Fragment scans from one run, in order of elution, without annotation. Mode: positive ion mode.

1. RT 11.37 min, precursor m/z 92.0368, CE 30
**tall, above 50% of base peak** 52.019, 89.002
**medium, 15-50%** 59.931, 68.972

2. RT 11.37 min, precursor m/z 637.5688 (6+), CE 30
**tall, above 50% of base peak** 265.164, 283.175, 309.191, 634.732, 634.900
**medium, 15-50%** 273.678, 285.515, 300.192, 327.201, 353.217, 371.227, 631.898, 632.064, 635.067

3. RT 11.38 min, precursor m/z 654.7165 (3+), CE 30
**tall, above 50% of base peak** 237.076
**medium, 15-50%** 149.023, 177.112, 193.049, 221.139, 281.102
**short, below 15%** 146.094, 155.099, 199.125, 229.651, 238.079, 243.151, 265.165, 325.128

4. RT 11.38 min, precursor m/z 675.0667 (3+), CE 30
**tall, above 50% of base peak** 193.049, 237.076
**medium, 15-50%** 149.023, 177.112
**short, below 15%** 194.053, 199.125, 221.138, 238.079, 281.102, 325.128, 669.727, 675.068, 885.549, 886.050

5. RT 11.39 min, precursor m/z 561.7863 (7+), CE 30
**tall, above 50% of base peak** 281.102, 325.128
**medium, 15-50%** 273.678, 283.175, 309.191, 317.704, 327.202, 353.217, 369.155, 371.227, 413.180, 415.255, 556.648, 723.438

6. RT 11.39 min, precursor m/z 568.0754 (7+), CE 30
**tall, above 50% of base peak** 273.677, 281.102, 283.175, 285.516, 295.691, 309.191, 325.128, 327.202, 339.716, 353.218, 371.227, 397.245, 459.284
**medium, 15-50%** 300.191

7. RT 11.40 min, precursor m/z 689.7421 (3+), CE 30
**tall, above 50% of base peak** 193.050, 237.076
**medium, 15-50%** 149.023, 177.112
**short, below 15%** 199.125, 221.139, 238.079, 281.102, 325.129, 684.068, 684.402, 689.744, 907.563, 908.064

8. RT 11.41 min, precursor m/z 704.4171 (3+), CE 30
**tall, above 50% of base peak** 193.050, 237.076
**medium, 15-50%** 149.023, 177.112, 704.418
**short, below 15%** 199.125, 221.138, 238.079, 281.102, 325.129, 698.742, 699.077, 929.576, 930.079

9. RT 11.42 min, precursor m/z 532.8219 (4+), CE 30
**tall, above 50% of base peak** 193.050, 237.076
**medium, 15-50%** 149.023, 177.112, 221.139
**short, below 15%** 155.099, 199.125, 238.079, 243.152, 281.102, 369.155, 704.420, 704.751, 705.089

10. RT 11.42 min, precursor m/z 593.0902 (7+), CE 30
**tall, above 50% of base peak** 309.191, 325.126, 327.202, 353.218, 371.229, 397.243, 459.276, 586.670, 588.229
**medium, 15-50%** 295.692, 300.192, 344.170, 369.155, 580.993

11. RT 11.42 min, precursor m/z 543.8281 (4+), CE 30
**tall, above 50% of base peak** 193.050, 237.076
**medium, 15-50%** 177.112, 221.139
**short, below 15%** 155.099, 194.053, 199.125, 238.079, 243.152, 251.665, 281.102, 325.129, 719.093, 719.431

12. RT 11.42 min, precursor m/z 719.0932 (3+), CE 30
**tall, above 50% of base peak** 237.076
**medium, 15-50%** 149.023, 177.112, 193.050, 281.102, 719.094
**short, below 15%** 199.125, 221.139, 238.079, 325.129, 713.418, 713.753, 951.589, 952.091

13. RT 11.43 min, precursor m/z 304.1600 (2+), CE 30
**tall, above 50% of base peak** 148.076
**medium, 15-50%** 166.086, 273.160
**short, below 15%** 67.894, 97.424, 124.076, 126.091, 149.079, 231.149, 273.132, 274.163, 291.170, 341.149

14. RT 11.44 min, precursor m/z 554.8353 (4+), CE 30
**tall, above 50% of base peak** 193.050, 237.076
**medium, 15-50%** 177.112, 221.138
**short, below 15%** 155.099, 194.053, 199.125, 238.079, 243.151, 251.664, 281.102, 325.129, 733.768, 734.104

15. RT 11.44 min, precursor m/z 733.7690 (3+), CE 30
**tall, above 50% of base peak** 237.076
**medium, 15-50%** 177.112, 193.050, 281.102, 733.769
**short, below 15%** 221.139, 238.079, 325.128, 701.283, 702.285, 728.093, 728.428, 973.602, 974.104

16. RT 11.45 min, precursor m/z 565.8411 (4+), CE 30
**tall, above 50% of base peak** 193.049, 237.076
**medium, 15-50%** 177.112, 221.138
**short, below 15%** 194.053, 199.125, 238.079, 243.151, 251.664, 281.102, 325.128, 369.155, 748.444, 748.777

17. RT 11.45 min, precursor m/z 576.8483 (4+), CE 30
**tall, above 50% of base peak** 193.049, 237.076
**medium, 15-50%** 177.112, 221.138
**short, below 15%** 194.053, 199.125, 238.079, 243.152, 265.165, 281.102, 325.128, 369.154, 763.455, 763.786

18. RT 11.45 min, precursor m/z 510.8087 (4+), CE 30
**tall, above 50% of base peak** 337.253, 456.311, 474.321
**medium, 15-50%** 177.112, 193.049, 281.102, 319.242, 325.128, 338.256, 457.314, 475.324, 492.332
**short, below 15%** 209.133, 369.154

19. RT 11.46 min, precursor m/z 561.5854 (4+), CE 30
**tall, above 50% of base peak** 177.112, 193.050, 237.076
**medium, 15-50%** 199.125, 221.139, 281.102
**short, below 15%** 155.099, 194.053, 229.652, 238.079, 243.152, 265.165, 325.128, 369.154

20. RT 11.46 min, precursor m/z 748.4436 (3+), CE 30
**tall, above 50% of base peak** 193.049, 237.076
**medium, 15-50%** 177.112, 281.102, 325.128, 748.445
**short, below 15%** 194.053, 221.138, 238.079, 369.154, 742.769, 743.102, 995.619, 996.118

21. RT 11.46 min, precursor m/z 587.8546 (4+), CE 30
**tall, above 50% of base peak** 193.049, 237.076
**medium, 15-50%** 177.112, 221.138
**short, below 15%** 194.053, 199.125, 238.079, 243.151, 281.102, 325.129, 369.154, 583.850, 778.130, 778.463

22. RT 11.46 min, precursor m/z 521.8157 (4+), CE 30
**tall, above 50% of base peak** 177.112, 193.050, 237.076, 281.102, 325.129
**medium, 15-50%** 149.023, 176.076, 198.088, 199.125, 221.139, 229.652, 369.154, 413.181, 486.322

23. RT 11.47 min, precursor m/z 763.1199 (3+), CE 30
**tall, above 50% of base peak** 193.049, 237.076
**medium, 15-50%** 177.112, 281.102, 325.129, 763.120
**short, below 15%** 194.053, 221.138, 238.079, 369.155, 757.444, 757.780, 758.115, 1018.129

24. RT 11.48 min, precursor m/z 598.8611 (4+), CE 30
**tall, above 50% of base peak** 193.049, 237.076
**medium, 15-50%** 177.112, 221.138
**short, below 15%** 194.053, 199.125, 229.652, 238.079, 243.151, 281.102, 325.128, 369.155, 594.856, 792.805

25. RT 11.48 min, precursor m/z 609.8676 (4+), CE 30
**tall, above 50% of base peak** 193.049, 237.076
**medium, 15-50%** 177.112, 221.138
**short, below 15%** 194.053, 199.125, 238.079, 243.152, 281.102, 325.128, 369.154, 605.610, 605.862, 807.480

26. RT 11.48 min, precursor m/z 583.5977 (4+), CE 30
**tall, above 50% of base peak** 193.049, 237.076
**medium, 15-50%** 177.112, 199.125, 221.138, 281.102
**short, below 15%** 176.076, 194.053, 229.652, 238.079, 243.151, 265.164, 325.128, 369.155

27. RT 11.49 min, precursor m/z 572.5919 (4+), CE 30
**tall, above 50% of base peak** 177.112, 193.049, 237.076
**medium, 15-50%** 199.125, 221.138, 243.152, 281.102, 325.128
**short, below 15%** 168.107, 176.075, 194.053, 229.651, 238.079, 369.155

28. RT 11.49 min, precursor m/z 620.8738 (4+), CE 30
**tall, above 50% of base peak** 193.049, 237.076
**medium, 15-50%** 177.112, 221.138, 281.102
**short, below 15%** 194.053, 199.125, 229.652, 238.079, 243.151, 325.128, 616.618, 616.869, 617.120

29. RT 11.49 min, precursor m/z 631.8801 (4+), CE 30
**tall, above 50% of base peak** 193.049, 237.076
**medium, 15-50%** 177.112, 221.138, 627.876
**short, below 15%** 194.053, 199.125, 238.079, 243.151, 281.102, 325.128, 369.155, 627.625, 628.125

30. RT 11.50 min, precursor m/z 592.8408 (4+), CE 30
**tall, above 50% of base peak** 193.049, 237.076
**medium, 15-50%** 177.112, 199.125, 221.139, 281.102
**short, below 15%** 168.107, 175.096, 238.079, 243.151, 265.165, 283.175, 325.127, 369.155

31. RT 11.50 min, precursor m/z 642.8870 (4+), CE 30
**tall, above 50% of base peak** 193.049, 237.076
**medium, 15-50%** 177.112, 221.138, 281.102
**short, below 15%** 194.053, 199.125, 229.652, 238.079, 325.128, 369.154, 638.633, 638.882, 639.132

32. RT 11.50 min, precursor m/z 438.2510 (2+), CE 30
**tall, above 50% of base peak** 163.039, 207.065
**medium, 15-50%** 89.060, 133.086
**short, below 15%** 87.044, 110.036, 164.042, 177.112, 208.068, 221.138, 635.384, 636.388, 652.411, 653.416

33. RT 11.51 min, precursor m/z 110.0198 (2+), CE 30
**tall, above 50% of base peak** 67.958, 97.421
**medium, 15-50%** 52.016, 53.911, 55.385, 67.954, 72.668, 80.240, 145.594, 165.229, 181.347

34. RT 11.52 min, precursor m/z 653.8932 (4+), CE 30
**tall, above 50% of base peak** 193.049, 237.076
**medium, 15-50%** 281.102
**short, below 15%** 194.053, 199.125, 221.138, 238.079, 325.128, 369.154, 649.639, 649.889, 650.138, 653.894, 787.492

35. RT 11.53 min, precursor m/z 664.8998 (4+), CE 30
**tall, above 50% of base peak** 193.049, 237.076
**medium, 15-50%** 221.138, 281.102, 660.895
**short, below 15%** 199.125, 238.079, 325.128, 369.154, 660.646, 661.145, 661.394, 664.903, 802.166

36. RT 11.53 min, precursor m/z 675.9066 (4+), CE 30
**tall, above 50% of base peak** 193.049, 237.076
**medium, 15-50%** 221.138, 281.102, 671.902
**short, below 15%** 199.125, 229.652, 238.079, 325.128, 369.155, 671.651, 672.150, 675.909, 816.842

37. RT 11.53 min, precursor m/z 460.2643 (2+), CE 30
**tall, above 50% of base peak** 207.065
**medium, 15-50%** 89.060, 133.086, 163.039
**short, below 15%** 73.029, 87.044, 110.036, 164.042, 177.112, 208.068, 221.138, 679.411, 696.437, 697.444

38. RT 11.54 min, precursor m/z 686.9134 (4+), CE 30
**tall, above 50% of base peak** 193.049, 237.076
**medium, 15-50%** 221.138, 281.102, 682.908, 686.915
**short, below 15%** 199.125, 238.079, 325.128, 369.155, 682.657, 683.159, 683.407, 831.519

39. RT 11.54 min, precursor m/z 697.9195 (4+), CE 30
**tall, above 50% of base peak** 193.049, 237.076
**medium, 15-50%** 221.138, 281.102, 693.914, 697.920
**short, below 15%** 199.125, 238.079, 325.128, 369.154, 693.663, 694.166, 694.418, 846.192

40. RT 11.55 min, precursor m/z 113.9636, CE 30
**tall, above 50% of base peak** 68.065, 97.422
**medium, 15-50%** 57.010, 76.909, 79.145, 97.428

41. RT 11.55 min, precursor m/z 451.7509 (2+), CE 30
**tall, above 50% of base peak** 163.039, 207.065
**medium, 15-50%** 89.060, 133.086
**short, below 15%** 67.864, 73.029, 87.044, 97.422, 110.036, 164.043, 177.112, 208.068, 415.306, 679.411

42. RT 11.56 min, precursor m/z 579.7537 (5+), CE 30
**tall, above 50% of base peak** 237.076
**medium, 15-50%** 221.138, 281.102
**short, below 15%** 199.125, 238.079, 243.151, 265.164, 325.129, 369.154, 715.928, 716.179, 719.935, 720.184, 720.434

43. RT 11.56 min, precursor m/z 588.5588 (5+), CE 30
**tall, above 50% of base peak** 237.076
**medium, 15-50%** 221.138, 281.102
**short, below 15%** 238.079, 243.151, 265.164, 283.175, 325.128, 369.155, 585.154, 726.934, 730.939, 731.192, 731.441

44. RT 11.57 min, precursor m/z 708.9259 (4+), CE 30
**tall, above 50% of base peak** 237.076
**medium, 15-50%** 221.138, 281.102, 325.128, 369.154, 704.921, 708.930
**short, below 15%** 199.125, 229.652, 238.079, 667.399, 704.670, 705.172, 705.424

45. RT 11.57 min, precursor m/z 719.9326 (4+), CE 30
**tall, above 50% of base peak** 237.076
**medium, 15-50%** 221.139, 281.102, 325.129, 715.676, 715.927, 716.180, 719.935
**short, below 15%** 199.125, 229.652, 238.079, 369.154, 678.407, 716.430

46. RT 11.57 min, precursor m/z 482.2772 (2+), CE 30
**tall, above 50% of base peak** 207.065
**medium, 15-50%** 89.060, 133.086, 163.039
**short, below 15%** 73.029, 87.044, 104.107, 110.036, 177.112, 208.068, 221.138, 723.438, 740.463, 741.466

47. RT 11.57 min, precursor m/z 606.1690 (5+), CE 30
**tall, above 50% of base peak** 237.076
**medium, 15-50%** 221.138, 281.102
**short, below 15%** 238.079, 243.152, 265.164, 325.128, 369.155, 413.182, 602.763, 602.966, 752.953, 753.203, 753.451

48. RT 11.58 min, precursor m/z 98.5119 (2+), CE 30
**tall, above 50% of base peak** 67.848, 81.070
**medium, 15-50%** 55.055, 57.935, 70.065, 72.938, 79.055, 87.004, 113.964
**short, below 15%** 59.275, 68.216, 71.050, 90.947, 140.007

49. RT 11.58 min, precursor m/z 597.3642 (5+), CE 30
**tall, above 50% of base peak** 237.076
**medium, 15-50%** 221.139, 281.102, 325.128
**short, below 15%** 229.652, 238.079, 243.151, 265.164, 283.175, 369.154, 413.181, 593.959, 742.195, 742.449

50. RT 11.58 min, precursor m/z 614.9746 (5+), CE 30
**tall, above 50% of base peak** 237.076
**medium, 15-50%** 221.138, 281.102, 325.128
**short, below 15%** 238.079, 243.151, 265.164, 283.175, 369.155, 413.180, 611.569, 611.770, 611.970, 764.213

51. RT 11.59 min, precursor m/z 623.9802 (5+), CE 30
**tall, above 50% of base peak** 237.076
**medium, 15-50%** 221.139, 281.102, 325.129, 369.155, 620.576
**short, below 15%** 229.652, 238.079, 243.152, 265.164, 283.174, 413.181, 498.205, 620.374

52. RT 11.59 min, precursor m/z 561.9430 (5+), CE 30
**tall, above 50% of base peak** 193.050, 221.139, 237.076, 281.102
**medium, 15-50%** 198.089, 199.125, 243.151, 325.129, 369.155, 413.181
**short, below 15%** 238.080, 265.165, 282.105, 283.175

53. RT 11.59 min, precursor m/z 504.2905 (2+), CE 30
**tall, above 50% of base peak** 207.065
**medium, 15-50%** 89.060, 133.086, 163.039
**short, below 15%** 73.029, 87.044, 88.023, 110.036, 177.112, 193.049, 208.069, 221.138, 767.464, 784.489

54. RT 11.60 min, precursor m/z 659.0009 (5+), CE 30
**tall, above 50% of base peak** 237.076
**medium, 15-50%** 281.102, 325.129, 655.598
**short, below 15%** 238.079, 243.152, 265.164, 283.175, 369.155, 413.181, 655.400, 655.798, 655.997, 659.001

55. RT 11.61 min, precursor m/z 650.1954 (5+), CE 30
**tall, above 50% of base peak** 237.076
**medium, 15-50%** 281.102, 325.128, 369.155, 646.792
**short, below 15%** 229.652, 238.079, 243.151, 251.664, 265.165, 283.175, 413.181, 646.593, 646.991

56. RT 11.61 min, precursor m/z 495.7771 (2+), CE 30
**tall, above 50% of base peak** 89.060, 207.065
**medium, 15-50%** 73.029, 87.044, 110.036, 133.086, 163.039, 177.112
**short, below 15%** 80.055, 88.023, 102.067, 149.023, 193.049, 208.069

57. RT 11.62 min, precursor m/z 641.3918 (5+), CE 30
**tall, above 50% of base peak** 237.076
**medium, 15-50%** 221.138, 238.079, 281.102, 325.128, 369.154
**short, below 15%** 229.651, 243.151, 251.664, 265.165, 283.175, 309.191, 413.180, 637.981

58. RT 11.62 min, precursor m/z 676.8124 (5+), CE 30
**tall, above 50% of base peak** 237.076
**medium, 15-50%** 281.102, 325.128
**short, below 15%** 238.079, 243.151, 265.164, 283.174, 309.191, 369.155, 413.180, 673.208, 673.406, 674.085, 674.247

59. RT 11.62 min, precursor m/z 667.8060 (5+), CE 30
**tall, above 50% of base peak** 237.076
**medium, 15-50%** 281.102, 325.128
**short, below 15%** 238.079, 243.151, 265.165, 283.175, 309.191, 369.155, 413.181, 664.209, 664.401, 664.600, 667.807

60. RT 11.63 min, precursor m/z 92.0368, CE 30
**tall, above 50% of base peak** 52.019, 67.940
**medium, 15-50%** 89.002

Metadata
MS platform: Thermo Scientific Q Exactive Plus
